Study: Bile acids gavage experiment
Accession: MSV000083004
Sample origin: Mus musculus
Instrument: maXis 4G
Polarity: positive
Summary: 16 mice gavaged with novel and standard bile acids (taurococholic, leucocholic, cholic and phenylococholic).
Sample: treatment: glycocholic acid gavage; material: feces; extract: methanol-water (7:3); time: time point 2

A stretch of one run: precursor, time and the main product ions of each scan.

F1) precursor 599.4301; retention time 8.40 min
| m/z | rel. int. |
|---|---|
| 133.1079 | 3 |
| 148.0061 | 4 |
| 175.1493 | 3 |
| 209.1360 | 3 |
| 263.0854 | 3 |
| 319.1915 | 19 |
| 320.1896 | 5 |
| 321.0829 | 5 |
| 325.1968 | 6 |
| 337.2036 | 100 |
| 338.2069 | 19 |
| 339.2128 | 8 |
| 355.2159 | 17 |
| 464.2815 | 4 |

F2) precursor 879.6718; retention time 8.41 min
| m/z | rel. int. |
|---|---|
| 117.0935 | 3 |
| 133.0859 | 3 |
| 147.1037 | 3 |
| 205.1388 | 3 |
| 209.1396 | 3 |
| 237.0802 | 3 |
| 319.1924 | 17 |
| 337.2038 | 100 |
| 338.2081 | 18 |
| 355.2136 | 20 |
| 356.2228 | 3 |
| 599.4468 | 5 |
| 600.4246 | 4 |
| 877.5715 | 3 |

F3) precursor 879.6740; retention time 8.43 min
| m/z | rel. int. |
|---|---|
| 89.0670 | 4 |
| 129.0890 | 3 |
| 133.0880 | 5 |
| 147.1089 | 3 |
| 249.1726 | 3 |
| 283.1807 | 3 |
| 319.1920 | 10 |
| 320.1844 | 3 |
| 325.2155 | 6 |
| 337.2032 | 100 |
| 338.2021 | 20 |
| 355.2086 | 18 |
| 553.2466 | 4 |
| 599.4329 | 8 |

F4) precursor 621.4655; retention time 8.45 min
| m/z | rel. int. |
|---|---|
| 81.0769 | 4 |
| 165.0922 | 4 |
| 227.0383 | 4 |
| 263.1261 | 5 |
| 269.0909 | 5 |
| 307.2281 | 12 |
| 308.2269 | 5 |
| 337.2358 | 57 |
| 338.2386 | 13 |
| 361.1998 | 5 |
| 393.9581 | 7 |
| 477.9910 | 4 |
| 540.0050 | 8 |
| 621.4655 | 100 |

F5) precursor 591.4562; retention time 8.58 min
| m/z | rel. int. |
|---|---|
| 91.0585 | 4 |
| 103.0842 | 4 |
| 143.0950 | 4 |
| 151.0910 | 4 |
| 177.9946 | 4 |
| 237.1082 | 4 |
| 246.0745 | 4 |
| 293.2080 | 28 |
| 294.2091 | 13 |
| 321.2395 | 18 |
| 325.2478 | 4 |
| 387.3474 | 4 |
| 420.3412 | 6 |
| 591.4572 | 100 |

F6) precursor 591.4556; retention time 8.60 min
| m/z | rel. int. |
|---|---|
| 99.0853 | 1 |
| 103.0428 | 2 |
| 171.1245 | 2 |
| 173.0613 | 2 |
| 179.1605 | 2 |
| 240.9137 | 2 |
| 251.0876 | 2 |
| 258.9788 | 2 |
| 293.2082 | 25 |
| 294.2145 | 3 |
| 321.2411 | 26 |
| 322.2443 | 5 |
| 329.2195 | 2 |
| 591.4600 | 100 |

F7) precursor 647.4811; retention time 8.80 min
| m/z | rel. int. |
|---|---|
| 133.0864 | 4 |
| 157.0916 | 3 |
| 213.1108 | 3 |
| 315.1785 | 3 |
| 333.2374 | 15 |
| 334.2439 | 6 |
| 337.1621 | 3 |
| 337.2335 | 100 |
| 338.2361 | 17 |
| 353.2273 | 3 |
| 420.2619 | 3 |
| 517.9352 | 3 |
| 644.4340 | 3 |
| 647.4745 | 21 |

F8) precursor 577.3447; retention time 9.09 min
| m/z | rel. int. |
|---|---|
| 89.0664 | 6 |
| 91.0568 | 6 |
| 95.0883 | 6 |
| 175.1625 | 5 |
| 192.1117 | 5 |
| 207.1371 | 5 |
| 240.9242 | 7 |
| 257.0774 | 8 |
| 323.0337 | 6 |
| 325.2214 | 5 |
| 330.8866 | 6 |
| 376.3286 | 6 |
| 577.3496 | 100 |

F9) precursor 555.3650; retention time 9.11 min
| m/z | rel. int. |
|---|---|
| 109.1050 | 7 |
| 142.9361 | 15 |
| 147.1212 | 11 |
| 150.1344 | 7 |
| 158.9655 | 7 |
| 181.0885 | 6 |
| 182.0925 | 10 |
| 188.1639 | 7 |
| 197.0819 | 100 |
| 203.1388 | 6 |
| 211.0946 | 10 |
| 240.9142 | 14 |
| 333.1977 | 9 |
| 553.2924 | 7 |

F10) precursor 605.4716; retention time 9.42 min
| m/z | rel. int. |
|---|---|
| 104.9983 | 7 |
| 145.0751 | 6 |
| 164.0089 | 12 |
| 183.1393 | 8 |
| 196.9924 | 6 |
| 278.1624 | 6 |
| 309.1201 | 36 |
| 310.1175 | 6 |
| 321.2482 | 8 |
| 431.3615 | 6 |
| 588.2382 | 6 |
| 603.4119 | 7 |
| 603.5034 | 8 |
| 605.4734 | 100 |

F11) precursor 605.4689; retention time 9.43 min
| m/z | rel. int. |
|---|---|
| 135.0038 | 6 |
| 158.9628 | 6 |
| 195.1191 | 6 |
| 200.9505 | 7 |
| 240.0489 | 6 |
| 257.2522 | 6 |
| 307.2256 | 28 |
| 308.2235 | 8 |
| 309.1065 | 8 |
| 321.1228 | 6 |
| 321.2351 | 17 |
| 405.0750 | 6 |
| 603.4563 | 6 |
| 605.4749 | 100 |

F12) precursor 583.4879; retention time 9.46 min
| m/z | rel. int. |
|---|---|
| 111.0819 | 12 |
| 133.1031 | 8 |
| 135.1198 | 15 |
| 139.1141 | 11 |
| 151.1115 | 8 |
| 153.1270 | 8 |
| 217.1946 | 29 |
| 235.2081 | 19 |
| 237.1202 | 10 |
| 253.2171 | 11 |
| 262.8742 | 9 |
| 299.1364 | 100 |
| 300.1380 | 11 |
| 581.3293 | 9 |

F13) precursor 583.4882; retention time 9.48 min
| m/z | rel. int. |
|---|---|
| 95.0912 | 13 |
| 97.1049 | 15 |
| 111.1206 | 14 |
| 145.1049 | 12 |
| 147.1184 | 20 |
| 151.1142 | 8 |
| 173.1344 | 7 |
| 177.0124 | 10 |
| 217.1829 | 12 |
| 235.2037 | 10 |
| 240.9112 | 8 |
| 299.1367 | 100 |
| 300.1345 | 13 |
| 330.8823 | 9 |

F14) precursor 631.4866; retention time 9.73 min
| m/z | rel. int. |
|---|---|
| 91.9846 | 5 |
| 123.0455 | 6 |
| 158.9674 | 8 |
| 211.0928 | 5 |
| 226.9536 | 15 |
| 253.1333 | 6 |
| 255.1221 | 6 |
| 321.2406 | 42 |
| 322.1813 | 6 |
| 322.2442 | 16 |
| 333.2370 | 100 |
| 334.2436 | 35 |
| 629.4702 | 11 |
| 631.4850 | 29 |

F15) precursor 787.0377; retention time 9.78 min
| m/z | rel. int. |
|---|---|
| 89.0662 | 30 |
| 133.0891 | 40 |
| 147.1037 | 31 |
| 177.1157 | 20 |
| 186.1275 | 25 |
| 187.1326 | 15 |
| 191.1274 | 16 |
| 216.1377 | 16 |
| 232.9099 | 18 |
| 237.1631 | 20 |
| 259.1722 | 16 |
| 281.1862 | 19 |
| 534.8563 | 15 |
| 787.0455 | 100 |

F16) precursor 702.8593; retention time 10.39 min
| m/z | rel. int. |
|---|---|
| 135.0027 | 6 |
| 158.9696 | 7 |
| 191.1272 | 5 |
| 213.1175 | 6 |
| 223.0952 | 5 |
| 226.9536 | 100 |
| 233.1834 | 6 |
| 237.1087 | 5 |
| 275.1631 | 5 |
| 294.9392 | 14 |
| 362.9325 | 17 |
| 389.2508 | 4 |
| 430.9592 | 7 |
| 506.3439 | 6 |

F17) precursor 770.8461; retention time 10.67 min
| m/z | rel. int. |
|---|---|
| 158.9633 | 7 |
| 177.1154 | 9 |
| 207.1367 | 6 |
| 226.9514 | 100 |
| 235.1391 | 8 |
| 235.1635 | 6 |
| 237.1062 | 7 |
| 257.9257 | 7 |
| 294.9395 | 8 |
| 355.1650 | 7 |
| 362.9286 | 40 |
| 423.2060 | 6 |
| 430.9156 | 17 |
| 431.2597 | 7 |

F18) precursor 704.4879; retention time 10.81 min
| m/z | rel. int. |
|---|---|
| 106.9555 | 5 |
| 186.1262 | 7 |
| 226.9513 | 100 |
| 227.1373 | 6 |
| 291.2137 | 5 |
| 294.9413 | 20 |
| 298.0276 | 5 |
| 362.9229 | 44 |
| 389.2281 | 8 |
| 409.2602 | 7 |
| 430.9128 | 24 |
| 496.3264 | 6 |
| 679.4622 | 7 |
| 701.5346 | 5 |

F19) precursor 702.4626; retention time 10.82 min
| m/z | rel. int. |
|---|---|
| 115.0795 | 10 |
| 137.0656 | 7 |
| 157.1320 | 8 |
| 158.9628 | 8 |
| 226.9518 | 100 |
| 233.1734 | 10 |
| 238.1113 | 8 |
| 267.1737 | 7 |
| 294.9427 | 13 |
| 362.9225 | 78 |
| 430.9164 | 41 |
| 498.8861 | 7 |
| 505.3285 | 7 |
| 621.4172 | 7 |

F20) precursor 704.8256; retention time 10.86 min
| m/z | rel. int. |
|---|---|
| 117.0961 | 8 |
| 159.1392 | 9 |
| 175.1338 | 14 |
| 215.1439 | 9 |
| 226.9508 | 100 |
| 227.9572 | 8 |
| 294.9331 | 26 |
| 362.9275 | 61 |
| 430.9092 | 41 |
| 431.9120 | 9 |
| 498.8989 | 12 |
| 503.3296 | 9 |
| 566.8865 | 8 |
| 629.5048 | 7 |

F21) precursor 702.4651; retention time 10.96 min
| m/z | rel. int. |
|---|---|
| 117.0997 | 8 |
| 177.1125 | 10 |
| 226.9519 | 100 |
| 233.1725 | 9 |
| 269.1382 | 10 |
| 294.9366 | 15 |
| 362.9221 | 62 |
| 363.9351 | 10 |
| 371.2382 | 10 |
| 399.2060 | 9 |
| 430.9111 | 66 |
| 447.2855 | 18 |
| 466.7950 | 7 |
| 498.8909 | 19 |

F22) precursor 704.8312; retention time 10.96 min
| m/z | rel. int. |
|---|---|
| 158.9668 | 16 |
| 186.1254 | 8 |
| 193.0890 | 8 |
| 215.1428 | 8 |
| 226.9537 | 91 |
| 227.9554 | 8 |
| 263.1635 | 7 |
| 294.9411 | 22 |
| 362.9284 | 100 |
| 430.9108 | 70 |
| 498.8937 | 11 |
| 566.8856 | 11 |
| 702.4558 | 10 |
| 702.5371 | 9 |

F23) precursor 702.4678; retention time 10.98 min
| m/z | rel. int. |
|---|---|
| 117.0907 | 14 |
| 186.1273 | 11 |
| 222.1462 | 9 |
| 226.9516 | 100 |
| 227.9601 | 11 |
| 247.8300 | 14 |
| 270.9831 | 8 |
| 294.9381 | 24 |
| 362.9243 | 62 |
| 374.2122 | 8 |
| 430.9110 | 97 |
| 438.3045 | 9 |
| 498.9010 | 13 |
| 566.8795 | 8 |

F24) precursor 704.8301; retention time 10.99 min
| m/z | rel. int. |
|---|---|
| 99.0802 | 6 |
| 158.9675 | 9 |
| 186.1194 | 11 |
| 203.1729 | 6 |
| 226.9505 | 100 |
| 291.2211 | 5 |
| 294.9342 | 18 |
| 295.1464 | 5 |
| 302.2090 | 5 |
| 362.9242 | 49 |
| 363.9266 | 5 |
| 390.2607 | 4 |
| 430.9104 | 45 |
| 431.9202 | 5 |

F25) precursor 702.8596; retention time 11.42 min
| m/z | rel. int. |
|---|---|
| 125.0314 | 5 |
| 158.9675 | 23 |
| 173.1220 | 5 |
| 176.0685 | 8 |
| 189.1516 | 5 |
| 226.9519 | 100 |
| 227.9509 | 6 |
| 230.9872 | 7 |
| 235.0930 | 5 |
| 235.1499 | 5 |
| 362.9210 | 13 |
| 423.2120 | 5 |
| 430.9078 | 8 |
| 583.8886 | 7 |

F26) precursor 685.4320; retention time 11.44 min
| m/z | rel. int. |
|---|---|
| 135.0065 | 10 |
| 137.0633 | 10 |
| 175.0333 | 8 |
| 195.1035 | 8 |
| 216.9205 | 11 |
| 226.9567 | 6 |
| 239.0872 | 6 |
| 254.1596 | 6 |
| 274.9318 | 9 |
| 323.0229 | 7 |
| 323.1556 | 8 |
| 343.2234 | 7 |
| 442.2552 | 7 |
| 685.4353 | 100 |

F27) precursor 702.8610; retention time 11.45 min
| m/z | rel. int. |
|---|---|
| 135.0023 | 6 |
| 158.9663 | 14 |
| 162.0519 | 4 |
| 191.1217 | 5 |
| 197.1166 | 5 |
| 221.0682 | 5 |
| 226.9539 | 100 |
| 284.9682 | 5 |
| 299.0157 | 7 |
| 359.2187 | 4 |
| 362.9298 | 15 |
| 365.1736 | 4 |
| 371.1179 | 5 |
| 430.9176 | 5 |

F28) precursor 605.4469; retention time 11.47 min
| m/z | rel. int. |
|---|---|
| 123.0456 | 4 |
| 132.9976 | 4 |
| 200.9524 | 11 |
| 222.0861 | 3 |
| 223.0899 | 4 |
| 226.9538 | 5 |
| 231.0582 | 4 |
| 237.1135 | 5 |
| 266.9868 | 6 |
| 325.2132 | 7 |
| 367.2093 | 4 |
| 475.3994 | 5 |
| 603.4042 | 5 |
| 605.4508 | 100 |

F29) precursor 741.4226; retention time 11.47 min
| m/z | rel. int. |
|---|---|
| 123.0361 | 4 |
| 132.1112 | 4 |
| 179.0708 | 4 |
| 200.9509 | 10 |
| 226.9552 | 8 |
| 237.1223 | 5 |
| 255.0730 | 4 |
| 264.1364 | 4 |
| 367.1723 | 4 |
| 379.1777 | 6 |
| 467.2306 | 5 |
| 605.4520 | 100 |
| 606.4587 | 35 |
| 607.4576 | 14 |

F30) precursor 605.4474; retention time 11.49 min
| m/z | rel. int. |
|---|---|
| 163.0048 | 7 |
| 165.0536 | 5 |
| 181.0820 | 3 |
| 183.0618 | 4 |
| 192.9533 | 4 |
| 200.9529 | 11 |
| 203.0598 | 3 |
| 235.1291 | 3 |
| 265.9625 | 4 |
| 351.1779 | 3 |
| 382.2393 | 3 |
| 391.2415 | 3 |
| 603.5142 | 4 |
| 605.4460 | 100 |

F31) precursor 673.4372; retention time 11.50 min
| m/z | rel. int. |
|---|---|
| 115.0802 | 7 |
| 158.9631 | 7 |
| 181.0489 | 6 |
| 205.0506 | 9 |
| 208.1023 | 6 |
| 226.9518 | 12 |
| 237.1077 | 6 |
| 275.0929 | 6 |
| 315.1202 | 6 |
| 605.3768 | 7 |
| 605.4461 | 100 |
| 606.4541 | 30 |
| 607.4788 | 9 |
| 613.5317 | 7 |

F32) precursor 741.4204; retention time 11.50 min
| m/z | rel. int. |
|---|---|
| 179.1065 | 8 |
| 191.1356 | 6 |
| 200.9533 | 7 |
| 226.9509 | 15 |
| 244.1644 | 6 |
| 270.9724 | 9 |
| 311.1477 | 8 |
| 320.0646 | 6 |
| 455.1315 | 6 |
| 464.9152 | 6 |
| 605.3899 | 9 |
| 605.4459 | 100 |
| 606.4514 | 28 |
| 607.4492 | 11 |

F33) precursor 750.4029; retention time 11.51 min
| m/z | rel. int. |
|---|---|
| 158.9709 | 6 |
| 179.1008 | 7 |
| 193.0833 | 7 |
| 226.9513 | 9 |
| 270.9723 | 18 |
| 293.1399 | 7 |
| 295.9830 | 6 |
| 338.9679 | 9 |
| 367.2149 | 6 |
| 406.9485 | 8 |
| 709.3807 | 100 |
| 710.3847 | 41 |
| 711.3800 | 46 |
| 712.3801 | 13 |

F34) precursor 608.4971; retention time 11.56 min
| m/z | rel. int. |
|---|---|
| 90.9733 | 6 |
| 135.0065 | 19 |
| 158.9630 | 6 |
| 200.9549 | 23 |
| 226.9537 | 6 |
| 237.1514 | 6 |
| 269.9939 | 7 |
| 270.9816 | 27 |
| 283.2605 | 9 |
| 306.2798 | 8 |
| 328.2576 | 10 |
| 605.4471 | 15 |
| 606.4504 | 11 |
| 608.5054 | 100 |

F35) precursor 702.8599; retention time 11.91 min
| m/z | rel. int. |
|---|---|
| 158.9664 | 29 |
| 185.1154 | 7 |
| 216.0330 | 6 |
| 226.9538 | 100 |
| 251.1313 | 6 |
| 257.9879 | 6 |
| 273.0140 | 8 |
| 321.1335 | 7 |
| 351.1875 | 9 |
| 362.9203 | 7 |
| 385.1583 | 8 |
| 430.9130 | 18 |
| 497.3773 | 6 |
| 579.3112 | 6 |

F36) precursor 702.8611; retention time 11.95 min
| m/z | rel. int. |
|---|---|
| 90.9825 | 7 |
| 158.9668 | 13 |
| 176.0298 | 6 |
| 186.1303 | 7 |
| 209.0780 | 6 |
| 226.9513 | 100 |
| 228.9562 | 7 |
| 237.0917 | 6 |
| 294.9434 | 5 |
| 296.9935 | 5 |
| 298.0233 | 6 |
| 362.9241 | 15 |
| 363.1790 | 5 |
| 567.4462 | 5 |

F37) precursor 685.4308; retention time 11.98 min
| m/z | rel. int. |
|---|---|
| 685.4359 | 100 |

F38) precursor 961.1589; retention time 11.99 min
| m/z | rel. int. |
|---|---|
| 158.9703 | 12 |
| 226.9537 | 100 |
| 294.9361 | 45 |
| 295.1104 | 11 |
| 295.1523 | 92 |
| 296.1536 | 21 |
| 296.9484 | 6 |
| 297.1408 | 11 |
| 297.1649 | 9 |
| 298.1434 | 5 |
| 298.9751 | 9 |
| 584.0023 | 6 |
| 685.4370 | 14 |
| 686.4221 | 6 |

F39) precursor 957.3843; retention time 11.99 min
| m/z | rel. int. |
|---|---|
| 226.9526 | 100 |
| 237.1107 | 7 |
| 291.1611 | 6 |
| 293.1389 | 27 |
| 293.1756 | 4 |
| 294.9414 | 14 |
| 295.1075 | 6 |
| 295.1508 | 71 |
| 296.1621 | 6 |
| 297.1657 | 8 |
| 685.4323 | 20 |
| 686.4423 | 11 |
| 687.4229 | 4 |
| 795.5297 | 4 |

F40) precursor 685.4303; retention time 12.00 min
| m/z | rel. int. |
|---|---|
| 685.4353 | 100 |

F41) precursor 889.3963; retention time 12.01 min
| m/z | rel. int. |
|---|---|
| 90.9821 | 7 |
| 158.9659 | 63 |
| 191.1367 | 5 |
| 226.9534 | 100 |
| 229.1378 | 5 |
| 231.1192 | 6 |
| 233.1169 | 5 |
| 255.1275 | 5 |
| 311.0116 | 5 |
| 340.6723 | 5 |
| 511.2465 | 5 |
| 569.0968 | 5 |
| 685.4314 | 13 |
| 686.4496 | 5 |

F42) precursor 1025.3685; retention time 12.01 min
| m/z | rel. int. |
|---|---|
| 158.9750 | 7 |
| 226.9528 | 100 |
| 237.1116 | 9 |
| 361.2769 | 13 |
| 362.9235 | 23 |
| 363.1793 | 10 |
| 363.2223 | 15 |
| 365.1403 | 23 |
| 365.1860 | 16 |
| 365.2854 | 6 |
| 366.1447 | 7 |
| 366.1960 | 8 |
| 367.1765 | 19 |
| 685.4675 | 8 |

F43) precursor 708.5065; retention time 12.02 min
| m/z | rel. int. |
|---|---|
| 135.0046 | 10 |
| 163.0033 | 6 |
| 439.2075 | 15 |
| 495.2652 | 82 |
| 496.2667 | 24 |
| 497.2796 | 7 |
| 551.3285 | 100 |
| 552.3317 | 33 |
| 553.3293 | 10 |
| 607.3890 | 57 |
| 608.3936 | 38 |
| 609.3926 | 7 |
| 663.4522 | 29 |
| 664.4479 | 9 |

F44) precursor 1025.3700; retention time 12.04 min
| m/z | rel. int. |
|---|---|
| 137.0606 | 7 |
| 226.9522 | 100 |
| 359.1612 | 7 |
| 361.2361 | 9 |
| 361.2687 | 11 |
| 362.2502 | 9 |
| 362.9272 | 19 |
| 363.1802 | 16 |
| 363.2168 | 15 |
| 365.1500 | 25 |
| 365.1977 | 27 |
| 366.1539 | 7 |
| 367.1743 | 28 |
| 367.2101 | 7 |

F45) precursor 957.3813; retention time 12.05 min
| m/z | rel. int. |
|---|---|
| 99.0798 | 7 |
| 158.9649 | 7 |
| 177.1230 | 8 |
| 226.9520 | 100 |
| 291.1154 | 18 |
| 293.1008 | 9 |
| 293.1361 | 27 |
| 294.1432 | 10 |
| 294.9397 | 9 |
| 295.1509 | 77 |
| 296.1547 | 16 |
| 319.1716 | 7 |
| 430.9190 | 9 |
| 474.9348 | 9 |

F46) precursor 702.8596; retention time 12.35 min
| m/z | rel. int. |
|---|---|
| 134.0234 | 6 |
| 158.9663 | 9 |
| 191.1302 | 5 |
| 221.1387 | 6 |
| 226.9524 | 100 |
| 253.1424 | 5 |
| 270.9795 | 7 |
| 285.1072 | 6 |
| 294.9385 | 17 |
| 305.2151 | 5 |
| 311.1233 | 10 |
| 347.1382 | 5 |
| 362.9269 | 14 |
| 633.4841 | 5 |

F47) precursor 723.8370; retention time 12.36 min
| m/z | rel. int. |
|---|---|
| 87.0516 | 6 |
| 115.0831 | 6 |
| 145.0918 | 5 |
| 157.1263 | 6 |
| 226.9538 | 15 |
| 294.9397 | 7 |
| 312.9882 | 6 |
| 315.0046 | 6 |
| 353.1944 | 6 |
| 381.1854 | 6 |
| 483.2789 | 6 |
| 685.4336 | 100 |
| 686.4401 | 19 |
| 721.3979 | 6 |

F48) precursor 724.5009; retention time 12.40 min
| m/z | rel. int. |
|---|---|
| 197.0807 | 6 |
| 226.9538 | 16 |
| 270.9753 | 6 |
| 292.1670 | 6 |
| 317.1030 | 10 |
| 322.2549 | 6 |
| 389.2399 | 6 |
| 392.1898 | 6 |
| 400.7555 | 6 |
| 425.3335 | 6 |
| 453.1604 | 7 |
| 685.3571 | 5 |
| 685.4341 | 100 |
| 686.4347 | 37 |

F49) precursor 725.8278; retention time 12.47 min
| m/z | rel. int. |
|---|---|
| 151.0817 | 7 |
| 155.0716 | 7 |
| 175.1390 | 7 |
| 186.1271 | 7 |
| 253.1277 | 7 |
| 324.9497 | 6 |
| 351.1876 | 7 |
| 406.9514 | 6 |
| 438.2266 | 7 |
| 446.3531 | 10 |
| 685.4303 | 100 |
| 686.4333 | 71 |
| 687.3915 | 8 |
| 687.4586 | 16 |

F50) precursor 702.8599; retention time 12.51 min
| m/z | rel. int. |
|---|---|
| 132.9939 | 6 |
| 137.0596 | 8 |
| 158.9656 | 16 |
| 163.0717 | 6 |
| 175.1380 | 6 |
| 196.1025 | 6 |
| 200.9493 | 8 |
| 226.9528 | 100 |
| 255.0220 | 5 |
| 329.1531 | 6 |
| 362.9213 | 14 |
| 386.1982 | 5 |
| 484.9024 | 5 |
| 701.2992 | 6 |

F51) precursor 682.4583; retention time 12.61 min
| m/z | rel. int. |
|---|---|
| 135.0053 | 82 |
| 195.1046 | 50 |
| 226.9507 | 62 |
| 255.1181 | 53 |
| 270.9792 | 100 |
| 272.9755 | 63 |
| 311.3019 | 43 |
| 343.1141 | 49 |
| 353.1636 | 39 |
| 389.2031 | 56 |
| 405.0808 | 40 |
| 415.2549 | 46 |
| 595.2279 | 40 |
| 607.4056 | 45 |

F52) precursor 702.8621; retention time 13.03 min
| m/z | rel. int. |
|---|---|
| 121.0691 | 5 |
| 158.9697 | 11 |
| 195.1002 | 5 |
| 207.1049 | 6 |
| 211.0786 | 6 |
| 222.0804 | 5 |
| 226.9517 | 100 |
| 228.9586 | 5 |
| 294.9333 | 9 |
| 362.9243 | 33 |
| 397.1798 | 5 |
| 430.9068 | 9 |
| 566.3459 | 5 |
| 633.5407 | 6 |

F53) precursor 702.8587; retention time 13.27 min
| m/z | rel. int. |
|---|---|
| 158.9649 | 12 |
| 200.9510 | 2 |
| 226.9510 | 100 |
| 227.9552 | 3 |
| 294.8716 | 2 |
| 294.9403 | 7 |
| 362.9255 | 16 |
| 430.9079 | 6 |

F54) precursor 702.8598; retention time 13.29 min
| m/z | rel. int. |
|---|---|
| 158.9653 | 12 |
| 226.9521 | 100 |
| 294.9400 | 5 |
| 362.9265 | 17 |
| 430.9176 | 7 |
